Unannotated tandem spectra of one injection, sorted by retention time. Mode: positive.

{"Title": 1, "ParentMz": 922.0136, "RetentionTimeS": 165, "ions": {"232.987": 10, "270.161": 6, "301.132": 6, "413.239": 7, "449.101": 6, "588.864": 6, "755.919": 6, "789.994": 7, "823.565": 6, "922.011": 100}}

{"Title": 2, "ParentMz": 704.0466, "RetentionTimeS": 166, "ions": {"195.097": 10, "293.144": 5, "297.803": 5, "337.196": 5, "437.124": 7, "479.080": 5, "602.018": 25, "622.020": 7, "644.014": 100, "685.985": 6}}

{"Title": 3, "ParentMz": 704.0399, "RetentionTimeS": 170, "ions": {"425.037": 5, "443.366": 5, "518.002": 5, "562.006": 8, "602.017": 26, "622.026": 5, "644.013": 100, "645.007": 10, "679.971": 5, "697.991": 5}}

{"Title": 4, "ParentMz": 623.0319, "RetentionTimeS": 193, "ions": {"393.970": 20, "413.975": 13, "415.971": 13, "455.987": 19, "475.994": 19, "477.989": 36, "540.005": 93, "541.008": 11, "558.016": 31, "623.031": 100}}

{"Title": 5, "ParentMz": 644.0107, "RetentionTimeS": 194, "ions": {"248.983": 13, "517.995": 6, "540.006": 8, "582.017": 19, "602.026": 100, "603.021": 11, "617.963": 7, "637.966": 7, "639.963": 9, "644.012": 80}}

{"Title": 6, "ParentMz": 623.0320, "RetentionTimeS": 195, "ions": {"331.952": 11, "393.970": 21, "413.976": 13, "415.972": 12, "455.987": 20, "475.992": 20, "477.988": 38, "540.005": 96, "558.016": 32, "623.031": 100}}

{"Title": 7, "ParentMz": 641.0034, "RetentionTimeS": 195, "ions": {"203.066": 4, "292.995": 6, "359.090": 4, "518.003": 7, "540.005": 7, "582.018": 7, "602.018": 100, "603.027": 18, "622.047": 4, "641.008": 6}}

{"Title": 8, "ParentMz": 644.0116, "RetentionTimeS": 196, "ions": {"455.989": 8, "499.989": 8, "518.010": 8, "541.994": 9, "562.008": 9, "582.013": 21, "602.022": 100, "603.031": 23, "637.962": 11, "644.012": 72}}

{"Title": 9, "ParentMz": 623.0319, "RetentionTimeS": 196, "ions": {"393.969": 24, "413.975": 14, "415.971": 16, "455.987": 19, "475.993": 21, "477.988": 38, "540.005": 100, "541.008": 12, "558.016": 36, "623.032": 92}}

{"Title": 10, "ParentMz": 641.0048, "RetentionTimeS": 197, "ions": {"103.990": 3, "404.084": 3, "538.022": 3, "582.020": 4, "602.023": 100, "603.024": 7, "641.010": 5}}

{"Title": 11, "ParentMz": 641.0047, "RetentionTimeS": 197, "ions": {"299.023": 4, "518.008": 8, "538.020": 5, "540.007": 9, "562.029": 4, "582.012": 4, "584.029": 4, "602.021": 100, "603.022": 10, "641.001": 14}}

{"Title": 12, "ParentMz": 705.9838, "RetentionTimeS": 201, "ions": {"315.070": 6, "339.214": 6, "394.033": 6, "456.965": 6, "467.063": 6, "602.025": 23, "603.027": 6, "644.014": 100, "645.011": 20, "705.984": 29}}

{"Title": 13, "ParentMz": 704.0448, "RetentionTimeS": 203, "ions": {"327.076": 7, "405.339": 6, "484.925": 6, "518.000": 8, "522.005": 8, "602.023": 12, "622.039": 18, "641.008": 6, "644.011": 100, "645.003": 17}}

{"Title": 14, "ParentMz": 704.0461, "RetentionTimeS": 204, "ions": {"157.130": 6, "232.113": 7, "392.982": 8, "572.927": 7, "602.028": 31, "607.198": 6, "640.993": 7, "644.013": 100, "645.005": 9, "685.972": 7}}

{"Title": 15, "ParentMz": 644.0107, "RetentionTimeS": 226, "ions": {"352.953": 10, "518.003": 12, "538.017": 11, "582.001": 13, "602.026": 100, "603.014": 11, "604.026": 15, "637.978": 10, "639.979": 11, "644.013": 76}}

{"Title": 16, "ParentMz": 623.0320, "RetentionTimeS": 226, "ions": {"393.971": 22, "413.976": 13, "415.971": 13, "455.988": 18, "475.994": 20, "477.989": 44, "540.005": 99, "541.009": 14, "558.017": 35, "623.032": 100}}

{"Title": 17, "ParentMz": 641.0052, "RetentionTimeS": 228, "ions": {"99.042": 5, "517.997": 12, "521.973": 6, "540.008": 9, "562.008": 8, "582.015": 10, "602.022": 100, "603.035": 16, "637.954": 6, "641.008": 13}}

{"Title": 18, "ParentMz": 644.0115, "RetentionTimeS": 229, "ions": {"331.956": 9, "393.964": 11, "518.003": 15, "540.008": 18, "542.001": 10, "562.009": 10, "582.016": 14, "602.024": 100, "603.027": 25, "644.009": 96}}

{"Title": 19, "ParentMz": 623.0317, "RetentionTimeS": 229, "ions": {"393.971": 21, "413.976": 14, "415.971": 13, "455.987": 19, "475.993": 20, "477.988": 36, "540.005": 98, "541.007": 10, "558.017": 35, "623.032": 100}}

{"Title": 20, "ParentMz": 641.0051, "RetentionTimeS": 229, "ions": {"125.993": 6, "455.978": 6, "496.989": 6, "540.005": 10, "582.024": 13, "602.019": 100, "603.020": 31, "604.036": 6, "622.026": 7, "641.000": 21}}

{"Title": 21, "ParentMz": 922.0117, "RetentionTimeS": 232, "ions": {"296.949": 5, "299.139": 6, "305.145": 5, "571.146": 4, "601.494": 6, "622.027": 9, "628.714": 5, "644.029": 12, "677.989": 5, "922.013": 100}}

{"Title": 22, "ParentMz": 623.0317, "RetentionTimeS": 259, "ions": {"331.952": 9, "393.970": 17, "413.976": 12, "415.971": 13, "455.986": 18, "475.993": 20, "477.988": 38, "540.006": 93, "558.015": 31, "623.032": 100}}

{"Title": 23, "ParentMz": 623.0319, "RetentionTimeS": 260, "ions": {"393.970": 21, "413.976": 13, "415.971": 14, "455.987": 17, "475.994": 22, "477.987": 35, "540.005": 100, "541.008": 11, "558.016": 32, "623.032": 95}}

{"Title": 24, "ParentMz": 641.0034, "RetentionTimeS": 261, "ions": {"281.132": 7, "329.971": 7, "338.215": 6, "378.049": 7, "536.047": 7, "545.036": 6, "582.011": 8, "602.023": 100, "603.020": 13, "622.023": 6}}

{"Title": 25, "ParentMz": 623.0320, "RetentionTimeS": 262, "ions": {"331.953": 12, "393.970": 21, "413.976": 13, "415.973": 13, "455.987": 19, "475.994": 21, "477.989": 39, "540.006": 97, "558.016": 30, "623.032": 100}}

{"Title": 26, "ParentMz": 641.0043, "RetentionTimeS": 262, "ions": {"107.052": 7, "425.128": 6, "455.986": 8, "540.016": 7, "582.010": 13, "602.029": 100, "603.019": 13, "604.018": 9, "622.049": 7, "637.982": 7}}

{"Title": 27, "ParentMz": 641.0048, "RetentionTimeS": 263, "ions": {"174.038": 6, "435.004": 6, "458.886": 6, "540.013": 7, "541.007": 7, "582.014": 9, "585.995": 6, "602.025": 100, "603.021": 14, "641.012": 13}}

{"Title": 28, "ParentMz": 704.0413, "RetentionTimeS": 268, "ions": {"109.029": 8, "205.016": 7, "228.049": 7, "268.906": 6, "325.024": 6, "354.182": 8, "519.035": 6, "602.017": 23, "644.013": 100, "645.026": 13}}

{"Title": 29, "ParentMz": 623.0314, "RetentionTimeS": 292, "ions": {"331.955": 11, "393.971": 22, "413.976": 14, "415.972": 15, "455.986": 18, "475.993": 22, "477.990": 34, "540.005": 100, "558.016": 33, "623.032": 91}}

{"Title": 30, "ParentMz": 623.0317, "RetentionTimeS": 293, "ions": {"393.969": 19, "413.975": 14, "415.971": 13, "455.987": 19, "475.993": 24, "477.989": 38, "540.005": 100, "541.011": 12, "558.018": 35, "623.032": 93}}

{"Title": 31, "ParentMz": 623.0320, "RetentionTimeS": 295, "ions": {"393.969": 21, "413.976": 12, "415.973": 14, "455.987": 18, "475.994": 22, "477.990": 37, "540.006": 100, "541.009": 11, "558.017": 34, "623.032": 93}}

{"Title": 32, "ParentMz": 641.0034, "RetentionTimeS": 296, "ions": {"154.885": 8, "309.962": 9, "453.730": 7, "533.044": 7, "582.020": 7, "601.969": 13, "602.021": 100, "603.032": 13, "637.972": 10, "640.999": 13}}

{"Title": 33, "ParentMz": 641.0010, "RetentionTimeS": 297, "ions": {"99.991": 6, "158.961": 7, "191.033": 6, "350.945": 6, "538.009": 7, "540.994": 7, "582.012": 8, "602.023": 100, "603.025": 23, "641.000": 14}}

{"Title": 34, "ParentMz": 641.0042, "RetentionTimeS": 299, "ions": {"134.934": 10, "214.876": 9, "223.094": 8, "337.189": 9, "389.370": 8, "517.987": 12, "538.015": 9, "602.025": 100, "603.026": 11, "604.042": 8}}

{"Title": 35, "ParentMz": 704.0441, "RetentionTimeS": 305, "ions": {"136.924": 7, "184.074": 23, "221.068": 7, "337.206": 6, "495.778": 6, "558.048": 6, "602.022": 12, "644.006": 100, "644.193": 6, "645.018": 18}}

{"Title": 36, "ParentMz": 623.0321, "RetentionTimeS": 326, "ions": {"393.970": 23, "413.974": 14, "415.973": 13, "455.988": 18, "475.993": 21, "477.990": 35, "540.006": 98, "541.009": 13, "558.016": 33, "623.031": 100}}

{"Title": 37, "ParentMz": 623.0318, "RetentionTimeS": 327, "ions": {"331.954": 12, "393.970": 26, "413.975": 17, "415.972": 14, "455.986": 21, "475.993": 25, "477.989": 41, "540.006": 100, "558.016": 35, "623.032": 92}}

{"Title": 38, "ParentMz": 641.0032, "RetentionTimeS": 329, "ions": {"320.000": 15, "435.953": 21, "445.080": 13, "456.006": 13, "518.087": 13, "521.065": 13, "582.021": 14, "602.027": 100, "603.022": 21, "640.996": 17}}

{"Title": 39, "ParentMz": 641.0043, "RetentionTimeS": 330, "ions": {"311.214": 10, "357.145": 10, "357.211": 10, "435.981": 9, "501.354": 10, "515.111": 9, "538.038": 10, "540.044": 10, "591.057": 11, "602.023": 100}}

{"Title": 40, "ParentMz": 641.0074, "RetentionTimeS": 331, "ions": {"195.131": 12, "209.121": 12, "219.116": 11, "280.977": 16, "375.084": 11, "400.852": 12, "442.923": 13, "542.002": 13, "602.022": 100, "603.025": 20}}

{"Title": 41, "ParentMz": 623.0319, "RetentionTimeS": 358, "ions": {"331.953": 15, "393.970": 26, "413.976": 15, "415.972": 15, "455.987": 20, "475.993": 28, "477.989": 39, "540.005": 100, "558.016": 36, "623.032": 93}}

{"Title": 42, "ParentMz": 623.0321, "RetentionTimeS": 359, "ions": {"393.971": 26, "413.975": 15, "415.971": 14, "455.987": 22, "475.992": 24, "477.990": 35, "540.006": 100, "541.008": 12, "558.017": 36, "623.032": 92}}

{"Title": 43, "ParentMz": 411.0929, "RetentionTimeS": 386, "ions": {"211.106": 10, "216.969": 13, "227.039": 15, "256.011": 7, "313.171": 7, "319.187": 10, "337.203": 19, "338.183": 8, "339.225": 11, "411.093": 100}}

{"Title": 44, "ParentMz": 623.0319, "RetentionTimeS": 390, "ions": {"331.952": 13, "393.971": 29, "413.976": 14, "415.972": 14, "455.986": 24, "475.992": 25, "477.989": 42, "540.005": 100, "558.015": 35, "623.033": 87}}

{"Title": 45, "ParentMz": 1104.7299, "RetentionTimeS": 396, "ions": {"282.281": 5, "325.175": 5, "664.616": 10, "682.633": 100, "683.574": 7, "683.634": 57, "684.639": 16, "685.645": 7, "806.570": 7, "830.529": 6}}

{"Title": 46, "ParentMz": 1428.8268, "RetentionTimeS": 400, "ions": {"261.040": 11, "495.285": 5, "682.631": 100, "683.638": 44, "684.649": 12, "700.623": 5, "780.544": 5, "806.569": 18, "942.675": 26, "943.675": 8}}

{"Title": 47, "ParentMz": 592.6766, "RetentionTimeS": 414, "ions": {"105.066": 45, "192.927": 59, "222.220": 48, "242.055": 53, "284.336": 45, "309.241": 48, "392.049": 67, "590.658": 100}}

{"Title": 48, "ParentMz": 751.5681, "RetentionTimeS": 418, "ions": {"104.108": 15, "124.998": 8, "184.072": 100, "185.075": 17, "361.270": 9, "568.512": 17, "569.504": 19, "570.521": 9, "692.511": 17, "693.503": 10}}

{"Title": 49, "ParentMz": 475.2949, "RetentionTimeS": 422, "ions": {"202.103": 3, "251.046": 94, "252.048": 14, "307.110": 100, "308.112": 12, "326.117": 4, "363.170": 53, "364.175": 14, "365.192": 7, "419.235": 4}}

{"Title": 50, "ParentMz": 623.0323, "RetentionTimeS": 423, "ions": {"331.954": 14, "393.971": 26, "413.976": 18, "415.972": 17, "455.987": 18, "475.994": 26, "477.990": 42, "540.006": 100, "558.018": 38, "623.034": 86}}

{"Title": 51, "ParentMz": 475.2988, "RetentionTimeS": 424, "ions": {"175.016": 6, "251.045": 100, "252.050": 14, "269.058": 4, "292.062": 3, "307.109": 86, "308.111": 12, "363.172": 61, "364.177": 16}}

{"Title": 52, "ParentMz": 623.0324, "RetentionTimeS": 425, "ions": {"393.969": 25, "413.977": 16, "415.971": 13, "455.988": 20, "475.991": 28, "477.989": 42, "540.007": 100, "541.008": 14, "558.016": 34, "623.033": 80}}

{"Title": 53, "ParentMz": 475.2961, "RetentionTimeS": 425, "ions": {"147.120": 6, "175.013": 4, "193.037": 5, "251.045": 100, "252.050": 30, "307.108": 99, "308.113": 9, "363.170": 73, "364.178": 9, "404.198": 4}}

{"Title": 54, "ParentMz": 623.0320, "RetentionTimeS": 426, "ions": {"331.952": 18, "393.971": 26, "413.977": 16, "455.988": 22, "475.992": 23, "477.989": 42, "540.006": 100, "541.009": 15, "558.017": 36, "623.031": 96}}

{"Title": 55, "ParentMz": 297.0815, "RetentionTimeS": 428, "ions": {"225.045": 14, "226.044": 17, "265.021": 31, "266.000": 10, "267.000": 39, "268.003": 14, "281.047": 10, "283.031": 100, "284.036": 15, "285.025": 19}}

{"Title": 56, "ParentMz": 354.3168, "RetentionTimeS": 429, "ions": {"108.082": 15, "121.084": 6, "124.997": 17, "127.006": 5, "131.089": 5, "137.096": 5, "184.072": 100, "185.083": 6, "206.188": 58, "213.114": 6}}

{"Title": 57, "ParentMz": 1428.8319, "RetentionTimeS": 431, "ions": {"261.044": 5, "664.633": 4, "682.637": 100, "683.638": 38, "684.631": 7, "752.579": 3, "806.558": 5, "844.706": 6, "942.662": 8, "943.660": 12}}

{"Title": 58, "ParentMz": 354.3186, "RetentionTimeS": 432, "ions": {"108.079": 14, "117.067": 12, "124.998": 10, "184.073": 100, "206.190": 70, "207.192": 13, "234.225": 8, "241.913": 7, "266.997": 7, "285.008": 11}}

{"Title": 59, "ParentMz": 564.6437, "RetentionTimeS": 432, "ions": {"95.087": 3, "198.222": 3, "213.979": 2, "228.850": 3, "312.318": 3, "351.193": 3, "369.212": 3, "548.579": 3, "562.618": 5, "564.641": 100}}

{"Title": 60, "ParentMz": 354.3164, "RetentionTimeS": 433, "ions": {"104.106": 5, "108.081": 9, "121.088": 6, "125.000": 14, "184.073": 100, "206.191": 41, "207.194": 9, "208.201": 5, "209.202": 5, "340.359": 5}}

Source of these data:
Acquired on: maXis
Method: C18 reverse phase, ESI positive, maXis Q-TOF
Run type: blank
Dataset: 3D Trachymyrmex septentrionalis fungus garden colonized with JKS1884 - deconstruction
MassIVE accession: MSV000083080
